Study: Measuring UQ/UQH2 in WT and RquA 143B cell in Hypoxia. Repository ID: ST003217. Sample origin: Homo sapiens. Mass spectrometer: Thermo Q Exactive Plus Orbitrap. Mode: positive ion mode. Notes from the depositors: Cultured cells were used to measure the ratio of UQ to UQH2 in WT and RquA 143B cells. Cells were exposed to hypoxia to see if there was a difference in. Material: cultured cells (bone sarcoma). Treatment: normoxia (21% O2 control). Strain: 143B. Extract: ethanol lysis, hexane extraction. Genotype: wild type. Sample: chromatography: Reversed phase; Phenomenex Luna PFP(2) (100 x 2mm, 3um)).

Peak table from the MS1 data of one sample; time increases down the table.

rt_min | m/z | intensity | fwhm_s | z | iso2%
0.73 | 750.775 | 1.0e5 | 2 | - | -
0.73 | 886.770 | 8.7e4 | 2 | - | -
0.73 | 811.929 | 7.0e4 | 3 | - | -
0.73 | 922.478 | 5.9e4 | 2 | - | -
0.73 | 956.731 | 5.1e4 | 1 | - | -
0.73 | 803.862 | 4.4e4 | 1 | - | -
0.73 | 677.919 | 1.7e5 | 3 | - | -
0.73 | 745.907 | 1.5e5 | 2 | - | -
0.73 | 907.528 | 1.5e5 | 7 | - | -
0.73 | 949.869 | 1.3e5 | 2 | - | -
0.73 | 881.883 | 1.2e5 | 3 | - | -
0.73 | 769.503 | 8.0e4 | 1 | - | -
0.73 | 948.483 | 6.9e4 | 2 | - | -
0.73 | 744.488 | 6.9e4 | 4 | - | -
0.73 | 820.767 | 6.1e4 | 2 | - | -
0.73 | 881.353 | 5.7e4 | 1 | - | -
0.73 | 617.979 | 5.7e4 | 2 | - | -
0.73 | 983.874 | 5.1e4 | 1 | - | -
0.73 | 618.826 | 4.8e4 | 4 | - | -
0.73 | 779.402 | 4.5e4 | 2 | - | -
0.73 | 942.814 | 4.5e4 | 2 | - | -
0.74 | 950.853 | 2.5e5 | 3 | - | -
0.74 | 628.859 | 1.6e5 | 4 | - | -
0.74 | 991.901 | 1.2e5 | 1 | - | -
0.74 | 880.495 | 1.0e5 | 6 | - | -
0.74 | 600.887 | 9.0e4 | 3 | - | -
0.74 | 813.517 | 8.6e4 | 8 | - | -
0.74 | 881.524 | 8.3e4 | 1 | 1 | -
0.74 | 915.365 | 7.5e4 | 1 | 1 | -
0.74 | 752.780 | 6.7e4 | 2 | - | -
0.74 | 697.846 | 6.5e4 | 2 | - | -
0.74 | 731.836 | 6.5e4 | 2 | - | -
0.74 | 915.886 | 5.1e4 | 2 | - | -
0.74 | 712.818 | 2.7e5 | 4 | - | -
0.74 | 882.867 | 2.7e5 | 3 | 1 | -
0.74 | 969.798 | 2.1e5 | 2 | 1 | 19
0.74 | 833.822 | 1.5e5 | 2 | 1 | 18
0.74 | 907.327 | 1.4e5 | 2 | 1 | -
0.74 | 799.826 | 1.2e5 | 2 | 1 | -
0.74 | 998.480 | 1.1e5 | 5 | - | -
